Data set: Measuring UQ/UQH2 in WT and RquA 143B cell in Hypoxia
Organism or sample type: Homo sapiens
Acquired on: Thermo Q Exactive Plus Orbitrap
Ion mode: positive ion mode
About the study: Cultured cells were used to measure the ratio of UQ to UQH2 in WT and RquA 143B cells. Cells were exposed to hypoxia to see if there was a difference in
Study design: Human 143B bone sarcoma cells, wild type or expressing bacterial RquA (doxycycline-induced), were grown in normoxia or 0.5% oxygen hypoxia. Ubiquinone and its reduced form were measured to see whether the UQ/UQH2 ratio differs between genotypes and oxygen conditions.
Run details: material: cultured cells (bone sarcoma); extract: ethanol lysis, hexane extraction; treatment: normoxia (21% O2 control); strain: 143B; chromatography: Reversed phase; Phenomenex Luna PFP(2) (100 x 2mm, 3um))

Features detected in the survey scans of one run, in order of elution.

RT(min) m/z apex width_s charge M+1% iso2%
9.49 629.638 5.5e4 10 - - -
9.50 638.632 3.8e4 5 - - -
9.51 749.623 5.2e4 1 - - -
9.52 750.514 3.1e4 13 - - -
9.53 628.630 1.3e5 11 - - -
9.53 638.626 3.8e4 2 - - -
9.53 842.677 3.5e4 2 - - -
9.53 752.542 3.0e4 10 - - -
9.53 776.635 3.9e4 10 - - -
9.55 806.575 3.2e4 3 - - -
9.56 896.884 3.7e4 15 - - -
9.56 824.675 4.0e4 1 - - -
9.57 749.647 6.2e4 1 - - -
9.60 748.619 1.5e5 2 - - -
9.60 824.644 3.6e4 3 - - -
9.60 617.636 3.9e4 1 - - -
9.62 628.629 1.2e5 2 - - -
9.62 638.627 3.8e4 3 - - -
9.62 870.872 3.5e4 16 - - -
9.62 643.662 3.0e4 18 - - -
9.66 638.636 3.6e4 3 - - -
9.66 629.638 5.9e4 3 - - -
9.68 638.627 3.8e4 4 - - -
9.68 893.706 3.1e4 4 - - -
9.70 628.629 1.4e5 5 - - -
9.70 826.553 8.9e4 2 1 56 -
9.70 858.596 6.3e4 1 - - -
9.70 845.625 5.8e4 1 - - -
9.70 886.629 3.7e4 1 - - -
9.70 830.564 9.3e4 1 - - -
9.70 860.618 8.1e4 1 - - -
9.71 613.341 4.9e4 1 - - -
9.71 892.689 1.4e5 1 1 55 46
9.71 853.673 1.3e5 2 - - -
9.71 918.703 9.6e4 1 - - -
9.71 803.643 1.3e5 2 - - -
9.71 822.039 1.0e5 1 - - -
9.71 876.693 9.8e4 0 - - -
9.71 867.666 9.4e4 1 - - -
9.71 803.634 1.4e5 1 - - -
